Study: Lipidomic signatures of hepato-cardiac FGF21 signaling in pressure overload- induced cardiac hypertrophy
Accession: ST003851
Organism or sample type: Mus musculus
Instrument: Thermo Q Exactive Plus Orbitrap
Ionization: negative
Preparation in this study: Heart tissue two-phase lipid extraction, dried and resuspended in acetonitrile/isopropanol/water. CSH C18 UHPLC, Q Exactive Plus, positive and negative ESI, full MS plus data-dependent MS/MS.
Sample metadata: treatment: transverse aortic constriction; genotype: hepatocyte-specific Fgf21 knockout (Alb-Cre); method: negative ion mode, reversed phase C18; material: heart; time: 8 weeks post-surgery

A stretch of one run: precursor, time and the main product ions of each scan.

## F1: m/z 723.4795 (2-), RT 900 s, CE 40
152.9947 141
279.2328 999
280.2360 72
415.2261 150

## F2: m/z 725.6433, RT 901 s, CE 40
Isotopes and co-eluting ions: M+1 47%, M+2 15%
97.1343 492
97.9301 567
133.1166 620
279.2324 999
280.2391 733
497.5527 657
581.1542 551

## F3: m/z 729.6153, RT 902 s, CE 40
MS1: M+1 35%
142.0512 779
206.1526 813
356.6599 999
424.9947 936
678.4366 973

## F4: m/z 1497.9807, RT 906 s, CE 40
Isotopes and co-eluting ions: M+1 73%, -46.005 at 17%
152.9947 528
279.2327 999
281.2484 241
327.2334 52
415.2265 462
417.2418 68
433.2365 128
463.2249 58
695.4674 105
697.4828 373
743.4677 369
745.4832 86
799.4966 42
833.4717 40
879.4608 45
1497.9812 943

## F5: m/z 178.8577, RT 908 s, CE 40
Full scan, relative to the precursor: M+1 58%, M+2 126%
90.9970 20
92.9942 40
111.0036 10
116.9191 9
121.0283 10
130.9918 34
134.9865 18
151.0758 10
158.9885 11
159.0054 11
161.8846 171
162.8925 97
178.8577 999

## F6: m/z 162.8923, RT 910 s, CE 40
68.9943 14
79.9559 9
91.0176 14
92.9943 138
94.9925 14
114.9985 6
116.9193 31
118.9914 25
119.0493 10
135.0446 6
142.9915 56
145.8895 52
162.8926 999

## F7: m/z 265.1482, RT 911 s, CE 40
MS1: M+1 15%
96.9586 999
216.9886 63
244.9841 42
265.1479 733

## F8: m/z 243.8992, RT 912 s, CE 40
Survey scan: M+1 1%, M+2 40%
61.9868 999
159.8929 150
197.9060 198
243.8996 162

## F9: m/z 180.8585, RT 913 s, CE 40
68.9941 15
69.9942 6
79.9557 21
92.9924 9
132.9894 7
136.9824 15
140.9946 7
161.0005 9
163.8867 31
164.8945 16
180.8583 999

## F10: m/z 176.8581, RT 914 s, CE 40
68.9261 6
92.9942 98
99.9249 6
113.0006 25
115.9192 20
128.9949 15
137.0016 12
157.0082 8
159.8839 113
160.8917 70
176.8580 999

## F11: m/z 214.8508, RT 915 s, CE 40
182.8591 999

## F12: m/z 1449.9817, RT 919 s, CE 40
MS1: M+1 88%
152.9948 458
279.2326 999
281.2485 221
415.2267 362
417.2424 57
433.2362 105
695.4677 440
697.4833 436
751.4926 42
753.5082 41
831.4612 48
833.4763 53
1449.9825 964

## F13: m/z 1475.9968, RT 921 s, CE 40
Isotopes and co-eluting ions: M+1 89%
152.9948 507
279.2327 999
281.2481 85
305.2479 57
307.2644 157
415.2266 344
433.2358 110
695.4675 346
697.4827 104
721.4847 102
723.4987 340
831.4565 45
1475.9965 941

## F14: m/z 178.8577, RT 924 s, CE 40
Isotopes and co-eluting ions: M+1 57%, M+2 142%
90.9967 8
92.9942 22
111.0038 6
116.9195 8
130.9915 8
134.9870 5
159.0056 7
161.8848 59
162.8925 34
178.8577 999

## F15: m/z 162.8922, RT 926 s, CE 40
61.9870 9
68.9943 20
69.9188 13
79.9559 9
91.0176 13
92.9943 142
94.9925 16
116.9195 48
118.9913 25
119.0126 12
119.0490 16
121.0398 10
142.9917 63
145.8893 46
162.8926 999

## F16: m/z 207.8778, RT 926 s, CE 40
161.8847 999
207.8780 137

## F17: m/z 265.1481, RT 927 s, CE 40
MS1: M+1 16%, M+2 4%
96.9586 999
216.9893 77
224.9977 43
244.9838 63
265.1480 810

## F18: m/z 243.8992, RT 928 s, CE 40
61.9868 999
197.9058 211
243.8997 180

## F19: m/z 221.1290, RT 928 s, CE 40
61.9868 559
78.9986 45
94.0650 306
104.9950 77
116.9946 67
129.9595 51
133.0433 104
136.0756 868
137.0010 72
144.8967 662
152.9946 59
154.9915 231
159.8838 364
160.8918 999
161.0018 57
161.8933 106
174.8795 211
176.0719 59
176.1072 701
177.0340 144
180.9913 69
188.8874 236
189.8885 59
221.1295 357

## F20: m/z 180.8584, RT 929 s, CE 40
68.9942 13
79.9558 20
92.9925 13
132.9896 9
136.9824 12
140.9953 7
160.9845 6
161.0013 10
163.8864 29
164.8949 10
180.8583 999

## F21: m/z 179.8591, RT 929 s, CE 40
131.1157 8
135.0550 14
136.0397 8
136.0756 14
179.8585 999

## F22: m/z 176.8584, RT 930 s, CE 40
92.9942 122
99.9237 9
113.0005 34
115.9193 21
116.9947 12
128.9948 13
137.0014 11
141.8667 7
144.8896 12
149.0730 7
155.0068 7
156.9903 12
159.8840 163
160.8916 69
176.8579 999

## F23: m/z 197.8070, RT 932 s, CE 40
61.9868 999
160.8412 250
162.8381 644
197.8074 318

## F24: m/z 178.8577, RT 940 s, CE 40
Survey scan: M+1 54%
92.9941 21
100.9246 5
111.0038 5
116.9195 13
130.9914 11
134.9871 10
138.9986 7
151.0757 7
158.9870 6
159.0054 9
161.8849 70
162.8925 35
178.8577 999

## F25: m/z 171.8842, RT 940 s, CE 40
58.0283 447
61.9868 710
112.0754 250
125.8911 999
128.1068 275
130.0861 893
134.8641 48
136.8619 67
154.0863 246
171.8834 69

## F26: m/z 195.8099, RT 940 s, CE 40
61.9868 719
160.8412 999
163.8887 47
195.8104 381

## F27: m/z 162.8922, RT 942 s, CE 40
61.9868 29
67.8830 8
68.9941 18
69.0919 7
69.9384 12
69.9415 10
70.8782 9
79.9558 10
91.0176 21
92.9943 147
115.9197 9
116.9195 112
118.9912 30
119.0489 8
121.0397 16
135.0444 10
142.9915 67
145.8894 60
162.8926 999

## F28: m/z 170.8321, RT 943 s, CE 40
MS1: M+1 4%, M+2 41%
61.9868 271
69.9506 36
92.9942 145
102.9982 43
104.9943 287
120.9895 51
124.8935 37
127.0750 33
142.9914 126
151.0001 44
170.8324 999

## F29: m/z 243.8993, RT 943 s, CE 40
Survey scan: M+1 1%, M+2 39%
61.9868 999
197.9058 201
243.8997 171

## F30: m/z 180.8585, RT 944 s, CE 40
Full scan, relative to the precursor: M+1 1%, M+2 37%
68.9941 7
79.9558 17
92.9925 7
132.9894 10
136.9825 11
140.9945 7
161.0017 6
163.8864 13
164.8947 10
180.8582 999

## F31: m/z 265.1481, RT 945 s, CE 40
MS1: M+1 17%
96.9587 999
178.9914 42
216.9892 77
244.9849 57
265.1478 687

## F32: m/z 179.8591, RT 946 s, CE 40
69.9950 13
135.0552 14
136.0758 12
179.8584 999

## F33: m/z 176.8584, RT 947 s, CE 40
92.9944 83
108.9780 6
113.0007 19
115.9192 25
127.1441 6
128.9944 14
141.8671 16
144.8901 10
156.9894 6
159.8840 94
160.8922 45
176.8579 999

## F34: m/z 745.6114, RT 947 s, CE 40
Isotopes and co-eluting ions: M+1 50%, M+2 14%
52.9465 427
140.0468 422
172.9049 409
382.1714 492
453.8223 471
656.1998 566
699.6082 999

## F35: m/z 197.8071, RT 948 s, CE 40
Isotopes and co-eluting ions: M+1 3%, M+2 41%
61.9868 999
160.8411 321
162.8382 933
197.8074 441

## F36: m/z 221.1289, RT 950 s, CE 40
61.9869 407
69.9934 64
79.9555 68
89.0537 64
94.0647 242
116.9941 96
133.0437 70
136.0757 575
143.8887 44
144.8968 787
145.8978 118
152.9953 50
154.9917 210
159.8839 441
160.8918 999
161.0014 62
161.0336 64
161.8935 150
174.8795 146
176.1071 503
177.0344 115
180.9919 49
181.0082 67
188.8867 206
192.9900 51
200.9959 68
221.1298 235

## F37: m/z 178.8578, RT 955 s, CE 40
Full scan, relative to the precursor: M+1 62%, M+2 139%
58.0586 5
86.1114 6
90.9965 9
92.9942 19
108.9894 5
111.0040 8
116.9191 10
120.9054 5
130.9919 14
134.9869 12
138.9990 9
141.8671 8
151.0757 8
158.9873 7
159.0052 9
161.8848 99
162.8925 62
178.8577 999

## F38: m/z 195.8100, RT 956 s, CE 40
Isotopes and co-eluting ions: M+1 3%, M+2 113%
61.9868 510
160.8412 999
163.8888 54
195.8104 350

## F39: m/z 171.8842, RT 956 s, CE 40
58.0283 425
61.9868 601
112.0755 241
125.8912 999
128.1069 318
130.0861 901
154.0863 247
171.8845 79

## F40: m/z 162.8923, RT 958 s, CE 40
61.9868 13
68.9942 21
70.0164 11
76.9977 6
91.0173 7
92.9943 128
94.9923 7
101.9226 7
114.9993 7
116.9195 63
118.9913 23
119.0490 16
121.0392 13
135.0440 8
142.9917 60
145.8896 58
162.8926 999

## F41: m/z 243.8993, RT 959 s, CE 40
61.9868 999
197.9058 207
243.8998 196

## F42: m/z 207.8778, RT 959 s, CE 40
161.8846 999
207.8778 111

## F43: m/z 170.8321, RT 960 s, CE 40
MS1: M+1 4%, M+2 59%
61.9869 296
82.9926 29
92.9945 118
102.9985 43
104.9942 235
120.9890 35
130.9935 29
142.9919 114
170.8324 999

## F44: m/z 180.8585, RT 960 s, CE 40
68.9941 8
79.9559 12
132.9895 6
136.9825 6
140.9948 7
161.0010 7
163.8865 13
164.8943 8
180.8582 999

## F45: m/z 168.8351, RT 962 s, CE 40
84.0799 48
92.9946 71
97.0645 39
119.0104 33
120.9896 59
122.8933 30
123.0071 32
125.0962 60
128.9948 159
141.0918 46
148.9855 44
149.0002 43
168.8353 999

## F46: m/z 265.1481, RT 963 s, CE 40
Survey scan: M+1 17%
96.9587 999
178.9910 41
216.9895 54
244.9845 72
265.1481 716

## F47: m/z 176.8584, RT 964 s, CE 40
79.0171 5
92.9942 72
113.0007 16
115.9194 17
116.9947 6
129.0146 7
137.0018 7
141.8669 15
156.9898 8
159.8845 64
160.8920 25
176.8580 999

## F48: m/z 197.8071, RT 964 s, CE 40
61.9868 802
160.8412 392
162.8382 999
197.8074 495

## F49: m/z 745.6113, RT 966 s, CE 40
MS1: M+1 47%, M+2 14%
61.9870 624
112.0858 658
513.5593 578
557.0405 640
699.6030 999

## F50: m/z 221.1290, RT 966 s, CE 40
58.0459 51
58.0820 51
61.9869 670
89.0537 62
92.9943 64
94.0648 409
104.9934 55
108.0441 79
116.9942 96
133.0436 94
136.0755 850
137.0015 82
144.8964 632
145.8981 81
152.0459 67
154.9913 264
159.8835 448
160.8919 999
161.8926 117
162.8393 56
174.8798 162
176.1071 771
177.0337 126
188.8873 250
221.1295 371

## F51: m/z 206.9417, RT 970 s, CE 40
92.9943 53
116.9943 62
118.9919 50
143.0491 61
160.8853 294
162.9821 60
164.8946 655
166.9926 49
174.8601 999
186.9979 44
206.9419 89
